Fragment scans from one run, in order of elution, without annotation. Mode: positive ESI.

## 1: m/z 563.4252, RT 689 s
# weak, ≤ 5 %
155.144; 209.116; 237.110; 311.320
# medium, 5–25 %
252.269; 262.250; 265.270; 283.281; 310.311; 453.390; 546.531; 560.519; 561.396; 561.458
# strong, 25–60 %
282.277; 563.421
# very strong, > 60 %
264.268

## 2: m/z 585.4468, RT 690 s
# weak, ≤ 5 %
558.002
# medium, 5–25 %
529.380
# very strong, > 60 %
585.447

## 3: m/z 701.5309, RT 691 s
# weak, ≤ 5 %
564.432
# medium, 5–25 %
291.194; 317.207; 563.424; 611.457
# strong, 25–60 %
699.513
# very strong, > 60 %
701.530

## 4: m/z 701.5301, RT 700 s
# medium, 5–25 %
293.207; 319.225; 321.240; 409.329; 431.308; 699.516
# very strong, > 60 %
701.530

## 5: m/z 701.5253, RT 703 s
# medium, 5–25 %
293.209; 319.225; 321.240; 381.298; 383.316; 419.274; 421.291; 531.400; 577.438; 613.476; 615.494
# very strong, > 60 %
701.530

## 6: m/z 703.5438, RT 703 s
# weak, ≤ 5 %
265.177; 383.314; 531.394; 585.445
# medium, 5–25 %
293.204; 295.226; 319.223; 321.236
# very strong, > 60 %
701.530; 703.545

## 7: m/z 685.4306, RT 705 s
# weak, ≤ 5 %
683.532
# very strong, > 60 %
685.432

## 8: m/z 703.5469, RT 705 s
# weak, ≤ 5 %
495.269
# medium, 5–25 %
293.198; 319.222; 321.237; 322.241; 383.317; 419.278; 445.292; 531.399; 532.401
# very strong, > 60 %
701.528; 703.544

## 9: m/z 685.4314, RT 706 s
# very strong, > 60 %
685.432

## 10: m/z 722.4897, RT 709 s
# weak, ≤ 5 %
496.269
# medium, 5–25 %
495.265; 551.326; 552.330; 607.388; 608.392; 663.451; 664.453
# strong, 25–60 %
686.433
# very strong, > 60 %
685.432

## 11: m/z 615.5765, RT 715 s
# weak, ≤ 5 %
612.601
# very strong, > 60 %
615.577

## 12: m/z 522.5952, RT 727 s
# medium, 5–25 %
270.276; 283.260
# very strong, > 60 %
522.595

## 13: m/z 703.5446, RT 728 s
# weak, ≤ 5 %
155.140; 293.210; 295.222; 322.244; 411.345; 475.330; 493.420; 587.464
# medium, 5–25 %
321.239; 323.256; 383.312; 531.402; 533.421; 701.530
# very strong, > 60 %
703.545

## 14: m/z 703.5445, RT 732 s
# weak, ≤ 5 %
406.299
# medium, 5–25 %
321.236; 323.253; 383.320; 447.312; 475.333; 511.428; 533.412; 587.461; 701.538
# very strong, > 60 %
703.545

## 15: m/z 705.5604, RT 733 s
# weak, ≤ 5 %
323.252; 384.312; 447.301; 478.365; 511.436; 533.417; 703.417
# medium, 5–25 %
321.237; 383.320
# strong, 25–60 %
703.545
# very strong, > 60 %
705.562

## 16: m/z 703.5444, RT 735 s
# weak, ≤ 5 %
383.318; 405.302; 449.317; 616.493; 701.511
# medium, 5–25 %
321.238; 447.304; 615.492
# very strong, > 60 %
703.546

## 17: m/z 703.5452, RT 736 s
# weak, ≤ 5 %
239.236; 293.207; 322.245; 323.251; 384.315; 425.320; 449.321; 589.479; 616.498; 617.506
# medium, 5–25 %
321.239; 383.314; 447.306; 615.498
# very strong, > 60 %
703.545

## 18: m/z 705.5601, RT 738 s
# weak, ≤ 5 %
293.213; 321.244; 383.326; 405.306; 449.319
# medium, 5–25 %
323.257; 411.345; 617.512
# strong, 25–60 %
703.546
# very strong, > 60 %
705.561

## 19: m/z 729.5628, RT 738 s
# weak, ≤ 5 %
323.251; 448.310; 642.514; 687.444
# medium, 5–25 %
321.239; 409.331; 447.306; 641.516; 685.438; 686.439
# very strong, > 60 %
729.560

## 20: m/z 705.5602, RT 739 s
# medium, 5–25 %
323.255; 405.295; 411.349; 449.324
# strong, 25–60 %
703.546
# very strong, > 60 %
705.563

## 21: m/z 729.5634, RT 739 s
# weak, ≤ 5 %
323.255; 447.305
# medium, 5–25 %
293.205; 321.238; 409.328; 431.308; 449.315; 641.505; 686.434; 687.449
# strong, 25–60 %
685.434
# very strong, > 60 %
729.561

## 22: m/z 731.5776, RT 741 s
# weak, ≤ 5 %
323.253; 409.330; 447.314; 449.317; 687.449
# medium, 5–25 %
293.210; 321.238; 641.505
# very strong, > 60 %
729.561; 731.574

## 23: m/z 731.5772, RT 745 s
# weak, ≤ 5 %
411.340
# medium, 5–25 %
321.240; 729.564
# very strong, > 60 %
731.575

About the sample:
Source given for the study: food metagenome
MS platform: maXis
Extract: ethanol-water (19:1)
Material: goat cheese
Method: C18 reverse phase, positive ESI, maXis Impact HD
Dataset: GFOP - Food - Italy - Italy plate2
Tags: food, Italy
